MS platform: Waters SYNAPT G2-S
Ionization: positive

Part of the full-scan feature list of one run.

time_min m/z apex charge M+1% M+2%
9.06 361.081 9.5e2 1 34 -
9.06 514.513 8.8e2 - - -
9.07 832.202 1.1e3 - - -
9.08 237.052 9.3e2 - - -
9.12 93.000 9.5e2 - - -
9.21 237.052 9.3e2 - - -
9.21 297.138 9.3e2 - - -
9.23 759.189 9.6e2 - - -
9.25 98.975 1.6e3 - - -
9.26 427.070 8.8e2 1 17 -
9.31 833.205 1.1e3 - - -
9.58 832.203 9.9e2 - - -
9.62 411.095 1.2e3 - - -
9.65 760.186 8.9e2 - - -
9.66 237.053 1.1e3 - - -
9.72 235.054 2.2e4 - - -
9.72 249.069 5.0e3 - - -
9.84 93.000 1.0e3 - - -
9.89 236.056 2.3e3 - - -
9.89 237.051 1.1e3 - - -
9.89 324.183 8.7e2 - - -
9.92 212.089 9.6e2 - - -
9.93 349.101 1.2e3 1 27 -
9.93 119.014 1.0e3 - - -
9.93 133.029 8.8e2 - - -
9.95 759.188 1.4e3 - - -
9.99 93.000 9.2e2 - - -
10.09 113.004 9.2e2 - - -
10.09 685.173 1.1e3 - - -
10.25 760.186 9.8e2 - - -
10.25 255.129 9.3e2 - - -
10.26 427.060 3.7e3 - - -
10.26 409.050 1.5e3 - - -
10.29 445.068 1.1e3 1 17 -
10.39 445.070 1.0e3 - - -
10.42 251.028 1.3e3 - - -
10.43 256.957 4.2e3 - - -
10.43 98.975 1.4e4 - - -
10.44 428.061 9.4e2 - - -
10.44 251.019 4.3e3 - - -
10.45 158.993 3.3e3 1 7 -
10.45 311.036 1.6e3 1 23 -
10.48 139.999 3.7e3 - - -
10.62 251.026 1.1e3 - - -
10.64 93.000 1.2e3 - - -
10.67 263.097 1.0e3 - - -
10.70 115.019 1.3e3 - - -
10.75 251.028 1.6e3 - - -
10.80 759.187 8.9e2 - - -
10.83 251.026 3.2e3 - - -
10.90 298.169 9.9e2 1 16 -
10.91 119.014 1.0e3 - - -
10.92 261.053 3.3e3 - - -
10.96 251.018 1.2e3 - - -
11.09 119.014 1.2e3 - - -
11.21 237.051 9.1e2 - - -
11.25 129.034 1.5e3 - - -
11.26 161.041 1.6e3 - - -
11.29 411.095 9.3e2 - - -
11.29 324.184 8.8e2 - - -
11.31 113.004 1.0e3 - - -
11.35 116.999 3.5e3 - - -
11.35 141.034 1.5e3 - - -
11.35 113.004 1.1e3 - - -
11.35 103.020 9.3e2 - - -
11.35 341.209 8.6e2 - - -
11.35 115.019 1.2e3 - - -
11.36 236.055 2.1e3 - - -
11.47 361.081 9.1e2 - - -
11.55 324.184 9.0e2 - - -
11.71 335.086 7.8e3 - - -
11.72 103.020 9.3e2 - - -
11.72 336.088 1.9e3 1 13 -
11.75 758.186 1.1e3 - - -
11.76 71.049 8.9e2 - - -
11.79 191.068 2.0e3 - - -
11.79 133.029 9.0e2 - - -
11.80 349.101 1.3e3 - - -
11.82 759.188 8.7e2 - - -
11.88 149.023 2.7e3 - - -
11.93 115.019 1.2e3 - - -
11.95 684.172 1.1e3 - - -
12.00 360.349 1.5e3 - - -
12.16 113.004 9.2e2 - - -
12.20 336.991 9.9e2 - - -
12.32 684.168 8.9e2 - - -
12.37 251.027 1.2e3 1 16 -
12.41 212.089 8.8e2 - - -
12.47 684.171 1.2e3 1 46 -
12.65 336.992 1.0e3 - - -
12.82 684.172 1.1e3 - - -
12.89 354.157 9.1e2 1 19 -
12.91 336.991 8.7e2 1 31 -
13.01 141.034 1.4e3 - - -
13.07 304.290 1.1e3 - - -
13.07 758.187 9.8e2 - - -
13.07 360.351 9.1e2 - - -
13.10 113.004 9.7e2 - - -
13.14 71.050 9.1e2 - - -
13.47 113.004 1.0e3 - - -
13.76 684.177 8.7e2 - - -
13.80 141.034 1.5e3 - - -
13.91 360.349 1.1e3 - - -
13.94 249.069 1.2e3 - - -
14.11 336.991 1.1e3 1 20 -
14.21 93.000 9.2e2 - - -
14.22 160.045 4.9e3 - - -
14.28 161.041 1.6e3 - - -
14.28 251.027 1.1e3 - - -
14.33 263.097 1.2e3 - - -
14.38 119.014 9.8e2 - - -
14.40 135.008 7.1e3 - - -
14.44 115.019 1.5e3 - - -
14.59 131.014 4.4e3 - - -
14.59 159.044 4.3e4 - - -
14.61 113.004 1.1e3 - - -
14.73 684.171 8.7e2 - - -
14.85 136.010 9.1e2 - - -
14.89 78.985 3.0e3 - - -
15.08 133.029 8.9e2 - - -
15.10 177.053 4.0e3 - - -
15.24 237.017 2.6e3 - - -
15.27 251.027 9.6e2 - - -
15.39 129.034 1.2e3 - - -
15.44 230.099 8.7e2 - - -
15.50 103.020 9.4e2 - - -
15.52 361.081 9.1e2 1 32 -
15.56 251.027 1.0e3 - - -
15.58 336.088 1.8e3 - - -
15.75 612.156 9.8e2 - - -
15.91 833.201 9.6e2 - - -
15.94 684.172 6.5e3 - - -
15.95 687.171 1.5e3 - - -
15.96 685.173 4.4e3 - - -
15.97 686.171 3.1e3 - - -
16.04 835.208 1.5e3 - - -
16.05 906.214 1.2e3 - - -
16.05 761.186 3.3e3 - - -
16.08 758.187 1.2e4 - - -
16.08 762.184 1.6e3 1 28 18
16.12 836.193 9.8e2 - - -
16.13 759.188 7.9e3 - - -
16.13 760.186 6.7e3 - - -
16.17 687.172 9.1e2 - - -
16.17 103.020 9.1e2 - - -
16.21 874.227 1.8e3 1 83 -
16.24 550.604 9.3e2 - - -
16.24 834.201 9.0e3 1 51 -
16.24 873.227 2.4e3 - - -
16.25 875.224 1.6e3 1 49 35
16.26 832.202 1.4e4 1 74 -
16.27 836.199 2.5e3 1 40 11
16.27 910.224 9.5e2 - - -
16.35 949.240 2.1e3 - - -
16.36 911.224 9.5e2 - - -
16.42 911.212 1.2e3 1 44 -
16.43 835.203 1.3e3 - - -
16.43 906.217 1.4e4 1 83 83
16.43 947.241 3.5e3 1 86 77
16.44 1024.264 9.4e2 - - -
16.59 1024.255 2.0e3 1 57 -
16.60 980.233 1.8e4 1 90 83
16.60 1021.257 3.7e3 1 98 98
16.60 1059.251 1.6e3 - - -
16.60 1098.269 1.3e3 1 34 -
16.62 1095.277 1.8e3 - - -
16.78 1054.248 1.4e4 1 106 101
16.78 1059.245 2.4e3 - - -
16.78 1132.256 1.8e3 - - -
16.79 499.036 1.2e3 - - -
16.79 984.222 1.6e3 - - -
16.79 687.170 1.1e3 - - -
16.85 1096.273 3.8e3 1 92 64
16.86 1095.271 3.1e3 - - -
16.88 1099.270 1.3e3 - - -
17.03 908.220 1.4e3 - - -
17.05 1128.262 8.7e3 1 112 -
17.11 1134.257 9.6e2 - - -
17.14 1131.261 6.2e3 1 56 -
17.14 486.483 1.0e3 - - -
17.15 1170.287 3.8e3 1 108 70
17.15 761.185 1.6e3 - - -
17.15 1097.272 1.1e3 - - -
17.17 1169.286 3.6e3 - - -
17.17 1133.259 1.8e3 - - -
17.18 1054.248 2.6e3 - - -
17.21 1096.272 1.1e3 - - -
17.25 909.219 1.0e3 - - -
17.25 949.238 9.1e2 - - -
17.29 336.085 8.7e2 - - -
17.29 1172.284 2.1e3 1 61 -
17.32 908.209 1.6e3 - - -
17.34 1133.267 9.4e2 - - -
17.35 1170.287 2.5e3 - - -
17.37 1132.248 1.4e3 - - -
17.38 835.198 1.2e3 1 34 -
17.38 1023.253 1.0e3 - - -
17.38 1056.246 2.0e3 - - -
17.45 949.244 9.6e2 - - -
17.46 1170.287 1.9e3 - - -
17.47 761.190 1.2e3 1 35 -
17.47 1171.295 1.1e3 - - -
17.52 1023.260 1.0e3 - - -
17.52 687.169 1.9e3 - - -
17.53 948.245 1.2e3 - - -
17.55 875.223 9.6e2 - - -
17.59 983.228 1.2e3 - - -
17.59 909.216 1.2e3 - - -
17.59 537.142 1.2e3 - - -
17.59 1023.250 1.1e3 - - -
17.63 688.168 9.0e2 - - -
17.67 160.047 1.5e3 - - -
17.68 1056.244 1.6e3 - - -
17.71 448.032 1.3e3 - - -
17.76 1129.261 1.4e3 - - -
17.80 1170.287 8.8e2 - - -
17.83 1023.254 9.7e2 - - -
17.92 762.183 8.8e2 1 48 -
17.93 1131.261 9.7e2 1 55 -
17.93 1096.267 9.7e2 1 88 -
17.93 501.032 1.5e3 - - -
17.94 1057.246 1.1e3 - - -
17.96 1056.245 1.7e3 - - -
17.96 1024.250 9.3e2 - - -
17.96 875.225 1.2e3 - - -
17.97 1128.261 1.2e3 - - -
17.97 499.036 2.0e3 - - -
17.98 947.239 1.8e3 - - -
17.99 982.232 1.6e3 - - -
17.99 497.038 1.5e3 - - -
17.99 1129.262 1.3e3 1 102 -
18.00 1055.247 1.6e3 - - -
18.00 1095.274 9.9e2 - - -
18.05 950.238 8.8e2 - - -
18.06 981.232 2.0e3 - - -
18.06 835.200 1.3e3 - - -
18.09 948.240 1.8e3 - - -
18.09 1023.254 1.3e3 - - -
18.09 1096.271 1.2e3 - - -
18.14 305.293 1.5e3 - - -
18.16 1130.261 1.2e3 1 61 37
18.17 1128.263 1.2e3 - - -
18.17 1171.285 9.3e2 1 68 -
18.22 950.241 9.3e2 1 53 -
18.22 1024.257 9.0e2 - - -
18.22 688.171 1.0e3 - - -
18.27 948.246 1.6e3 - - -
18.28 1023.252 1.3e3 - - -
18.28 444.038 1.6e3 - - -
18.28 1021.256 1.5e3 - - -
18.28 1057.245 1.2e3 - - -
18.29 486.482 1.4e3 - - -
18.31 876.216 9.6e2 - - -
18.33 446.036 1.9e3 - - -
18.33 1130.261 1.2e3 1 74 -
18.33 1054.247 1.6e3 - - -
18.43 1170.284 1.1e3 - - -
18.45 538.141 1.0e3 - - -
18.46 1023.263 1.4e3 - - -
18.46 1131.263 1.0e3 - - -
18.48 906.219 2.0e3 - - -
18.49 1095.271 1.3e3 - - -
18.51 983.231 1.1e3 - - -
18.51 1096.273 1.1e3 - - -
18.52 1024.256 8.8e2 - - -
18.53 1096.280 1.0e3 - - -
18.55 980.236 1.8e3 - - -
18.65 1056.253 1.2e3 - - -
18.66 1170.289 8.9e2 - - -
18.67 835.199 1.1e3 - - -
18.67 1171.290 8.9e2 - - -
18.72 907.226 1.1e3 - - -
18.75 950.237 1.0e3 - - -
18.75 1057.256 9.0e2 1 53 -
18.76 687.170 2.1e3 1 38 -
18.76 1128.262 1.2e3 1 110 -
18.84 1021.257 1.6e3 - - -
18.84 448.033 1.0e3 - - -
18.84 191.068 9.5e2 - - -
18.85 909.216 1.2e3 - - -
18.85 336.088 1.1e3 - - -
18.86 947.241 2.1e3 - - -
18.86 1024.257 1.1e3 - - -
18.86 799.209 9.7e2 - - -
18.86 1170.291 8.7e2 - - -
18.87 1170.283 9.3e2 - - -
18.87 1128.266 8.8e2 - - -
18.90 1022.269 1.1e3 - - -
18.90 1171.286 9.6e2 1 67 -
18.90 613.155 1.4e3 - - -
18.90 876.224 9.8e2 - - -
18.93 1129.269 1.1e3 - - -
18.95 538.140 9.3e2 - - -
18.95 1024.246 8.8e2 1 64 -
18.99 909.214 1.3e3 - - -
19.00 1170.286 1.1e3 1 63 28
19.01 874.234 1.6e3 - - -
19.02 1057.247 1.2e3 - - -
19.02 983.230 1.2e3 - - -
19.12 762.181 8.9e2 - - -
19.17 949.244 1.6e3 - - -
19.19 1055.247 1.7e3 1 68 -
19.19 876.223 9.0e2 - - -
19.19 835.204 1.3e3 - - -
19.19 78.985 8.9e2 - - -
19.20 1055.253 1.7e3 1 68 -
19.23 336.090 8.6e2 - - -
19.24 874.232 1.7e3 - - -
19.27 948.247 1.6e3 - - -
19.33 1056.252 1.2e3 - - -
19.35 1096.278 1.1e3 - - -
19.35 799.210 1.0e3 1 70 -
19.35 983.232 9.8e2 1 35 26
19.37 538.140 9.1e2 - - -
19.38 981.232 2.1e3 - - -
19.39 459.456 8.9e2 - - -
19.40 761.184 2.0e3 1 26 -
19.40 1128.260 1.2e3 - - -
19.40 537.146 1.2e3 - - -
19.40 1097.270 1.2e3 - - -
19.41 948.241 2.0e3 - - -
19.41 909.214 1.2e3 - - -
19.41 873.226 2.6e3 - - -
19.44 1056.252 1.3e3 - - -
19.44 1097.276 1.2e3 - - -
19.47 947.244 1.9e3 - - -
19.47 1129.268 1.0e3 - - -
19.47 1169.287 9.0e2 - - -
19.47 835.198 1.2e3 - - -
19.47 688.168 1.1e3 - - -
19.49 191.068 9.2e2 - - -
19.51 1057.243 1.0e3 - - -
19.57 78.985 1.1e3 - - -
19.57 1024.255 1.1e3 - - -
19.60 982.230 2.0e3 - - -
19.61 537.147 1.1e3 - - -
19.63 515.516 1.0e3 1 30 -
19.64 762.184 1.1e3 - - -
19.70 980.231 2.3e3 - - -
19.71 1023.254 2.0e3 - - -
19.71 983.230 1.3e3 1 39 -
19.72 1022.257 1.9e3 - - -
19.72 907.219 2.3e3 - - -
19.74 1097.271 1.5e3 1 64 -
19.74 1096.271 1.3e3 - - -
19.75 515.515 1.1e3 - - -
19.81 1170.285 1.0e3 - - -
19.90 761.184 2.0e3 - - -
19.91 800.211 9.0e2 - - -
19.94 981.232 2.3e3 - - -
19.94 448.033 1.0e3 - - -
19.94 875.228 1.8e3 - - -
19.95 947.240 2.4e3 - - -
19.95 1130.259 1.4e3 1 40 -
19.98 950.244 1.4e3 - - -
19.98 688.166 1.1e3 - - -
19.98 1098.269 8.7e2 - - -
20.03 613.155 1.7e3 1 19 -
20.04 1096.272 1.3e3 - - -
20.09 1097.271 1.3e3 - - -
20.09 1169.287 1.0e3 - - -
20.09 1172.286 9.6e2 1 40 -
20.17 873.227 2.3e3 - - -
20.17 1129.262 1.2e3 - - -
20.19 1057.243 1.4e3 - - -
20.19 982.230 2.3e3 - - -
20.20 459.457 9.7e2 - - -
20.29 1095.281 1.1e3 - - -
20.34 1024.255 1.3e3 1 46 -
20.38 1057.248 1.3e3 - - -
20.39 835.199 1.4e3 - - -
20.39 1129.256 1.0e3 - - -
20.42 499.036 1.8e3 - - -
20.42 874.226 2.2e3 - - -
20.42 761.184 2.0e3 - - -
20.42 1095.271 1.5e3 - - -
20.46 1095.275 1.3e3 - - -
20.46 1056.260 9.4e2 - - -
20.46 1022.256 2.1e3 - - -
20.46 1096.273 1.7e3 1 66 -
20.46 1171.286 1.2e3 - - -
20.53 762.177 9.8e2 - - -
20.55 908.215 2.5e3 - - -
20.55 799.210 1.3e3 - - -
20.55 1131.261 1.1e3 - - -
20.57 980.235 2.0e3 - - -
20.59 487.487 9.8e2 - - -
20.62 762.185 1.1e3 - - -
20.63 1022.256 1.9e3 1 89 -
20.63 1171.298 8.7e2 - - -
20.66 1097.270 1.4e3 1 67 -
20.66 240.261 1.0e3 - - -
20.66 1056.246 1.7e3 - - -
20.66 1128.262 1.4e3 - - -
20.66 515.516 1.3e3 - - -
20.66 1170.287 1.1e3 - - -
20.67 688.168 1.0e3 - - -
20.67 982.231 2.2e3 - - -
20.67 1054.247 1.8e3 - - -
20.67 1129.262 1.5e3 1 93 -
